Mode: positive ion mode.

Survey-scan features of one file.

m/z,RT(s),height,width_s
664.640,1025,1.1e2,6
616.446,1025,1.1e2,30
539.513,1025,9.6e1,11
638.628,1025,9.2e1,9
760.190,1025,8.8e1,7
462.384,1025,8.6e1,31
411.345,1025,8.5e1,26
725.587,1025,7.3e1,8
929.529,1025,7.0e1,4
500.401,1025,6.8e1,4
456.428,1025,6.5e1,5
772.210,1025,4.9e1,5
910.460,1025,4.7e1,5
416.297,1025,3.8e1,4
546.472,1026,1.3e2,17
523.470,1026,1.3e2,7
424.358,1026,1.3e2,8
654.561,1026,1.1e2,2
559.465,1026,1.1e2,12
544.453,1026,1.1e2,20
674.623,1026,1.0e2,7
461.364,1026,1.0e2,21
516.426,1026,8.3e1,9
683.551,1026,8.1e1,6
407.327,1026,8.0e1,15
583.453,1026,8.0e1,7
747.544,1026,6.9e1,7
624.503,1026,6.8e1,5
525.396,1026,6.2e1,6
421.342,1026,6.1e1,14
460.361,1026,5.9e1,7
745.573,1026,5.7e1,4
934.488,1026,5.6e1,7
834.602,1026,5.2e1,3
336.288,1026,5.1e1,7
359.230,1026,4.1e1,4
479.412,1026,1.3e2,36
619.567,1026,1.3e2,18
581.551,1026,1.2e2,4
504.425,1026,1.1e2,6
423.344,1026,8.9e1,6
405.308,1026,7.7e1,10
146.981,1026,6.6e1,11
582.460,1026,6.0e1,3
383.326,1026,5.4e1,7
718.529,1026,4.8e1,5
1038.627,1026,4.7e1,5
215.125,1026,4.5e1,3
612.160,1026,4.5e1,5
379.297,1027,1.2e2,29
627.520,1027,1.1e2,19
668.573,1027,1.0e2,7
610.161,1027,7.7e1,12
446.333,1027,6.6e1,8
421.332,1027,6.5e1,7
514.512,1027,4.8e1,7
793.517,1027,4.5e1,6
229.136,1027,3.9e1,4
662.622,1027,1.3e2,6
595.563,1027,1.3e2,6
441.360,1027,1.2e2,4
480.427,1027,1.2e2,3
490.417,1027,1.0e2,8
501.396,1027,9.5e1,2
429.301,1027,8.3e1,4
672.490,1027,7.5e1,5
403.287,1027,5.9e1,8
528.532,1027,3.4e1,4
493.424,1028,1.2e2,25
728.602,1028,1.1e2,3
658.603,1028,1.1e2,11
439.383,1028,9.7e1,11
380.319,1028,8.6e1,11
647.603,1028,8.2e1,6
420.332,1028,7.8e1,9
611.610,1028,5.9e1,6
716.521,1028,5.7e1,5
433.333,1028,5.3e1,4
368.293,1028,4.7e1,5
182.189,1028,4.4e1,11
355.279,1028,4.1e1,5
684.575,1028,1.3e2,5
335.271,1028,1.2e2,28
714.589,1028,1.1e2,4
652.634,1028,1.1e2,2
788.590,1028,6.7e1,11
514.408,1028,6.7e1,5
569.558,1028,6.5e1,5
383.322,1028,6.5e1,19
527.526,1028,6.0e1,6
796.673,1028,5.2e1,6
367.306,1028,5.0e1,8
518.441,1029,1.3e2,21
366.311,1029,1.2e2,29
505.430,1029,1.2e2,7
415.291,1029,1.0e2,59
645.565,1029,1.0e2,5
659.492,1029,9.5e1,2
443.320,1029,9.3e1,6
541.425,1029,8.4e1,12
381.310,1029,7.5e1,8
474.377,1029,6.7e1,9
693.664,1029,6.3e1,4
352.301,1029,5.1e1,4
530.434,1029,1.2e2,4
595.572,1029,1.1e2,11
450.391,1029,9.4e1,5
453.394,1029,8.4e1,8
740.611,1029,8.0e1,6
436.370,1029,7.7e1,22
536.155,1029,6.1e1,5
888.491,1029,5.4e1,2
727.616,1029,5.1e1,4
621.573,1030,1.3e2,4
589.509,1030,1.3e2,13
642.551,1030,1.3e2,6
633.562,1030,1.2e2,3
690.635,1030,1.2e2,12
509.463,1030,1.1e2,27
617.546,1030,1.1e2,5
701.565,1030,1.1e2,4
451.381,1030,1.1e2,26
495.441,1030,1.1e2,27
439.375,1030,1.0e2,17
393.306,1030,1.0e2,18
513.399,1030,9.8e1,5
649.619,1030,8.0e1,3
429.307,1030,7.8e1,5
661.615,1030,7.2e1,11
689.517,1030,7.2e1,4
403.295,1030,7.0e1,9
583.580,1030,6.5e1,3
619.424,1030,5.8e1,3
480.431,1030,1.3e2,9
584.468,1030,1.3e2,4
543.430,1030,1.2e2,9
463.382,1030,1.1e2,58
481.427,1030,8.8e1,6
394.330,1030,8.2e1,16
697.557,1030,7.5e1,5
469.344,1030,6.0e1,7
434.362,1030,5.2e1,6
406.326,1030,4.9e1,8
772.580,1030,4.4e1,5
251.182,1030,4.0e1,4
452.394,1031,1.3e2,17
558.470,1031,1.2e2,3
672.602,1031,1.1e2,3
493.432,1031,1.0e2,6
668.582,1031,9.9e1,3
746.540,1031,9.2e1,11
402.281,1031,6.0e1,28
457.337,1031,5.6e1,30
760.540,1031,5.2e1,4
691.667,1031,5.0e1,4
575.496,1031,1.3e2,3
686.616,1031,1.2e2,5
664.644,1031,1.0e2,5
726.599,1031,9.3e1,6
581.465,1031,8.9e1,4
411.351,1031,7.8e1,7
435.347,1031,6.2e1,4
611.162,1031,5.0e1,4
416.297,1031,3.7e1,5
654.571,1032,1.1e2,5
502.410,1032,8.8e1,9
752.517,1032,8.8e1,6
497.466,1032,8.0e1,12
448.365,1032,7.7e1,20
395.330,1032,7.2e1,15
718.690,1032,5.5e1,3
424.357,1033,1.3e2,37
660.608,1033,1.3e2,9
519.439,1033,1.3e2,10
605.549,1033,1.2e2,25
685.418,1033,1.0e2,6
499.392,1033,9.9e1,6
599.485,1033,9.9e1,6
511.477,1033,9.2e1,9
737.527,1033,5.7e1,5
229.140,1033,3.9e1,4
731.468,1033,1.3e2,4
662.630,1033,1.3e2,4
747.519,1033,1.3e2,7
483.415,1033,1.3e2,5
547.469,1033,1.2e2,11
459.335,1033,1.1e2,11
766.534,1033,1.1e2,5
490.408,1033,1.1e2,4
623.597,1033,1.0e2,6
675.621,1033,6.7e1,5
790.565,1033,6.4e1,6
665.654,1033,6.3e1,3
471.345,1033,6.2e1,7
402.289,1033,6.2e1,10
392.291,1033,5.7e1,4
577.362,1033,4.6e1,8
730.689,1033,4.5e1,3
355.276,1033,4.4e1,4
382.324,1033,3.7e1,3
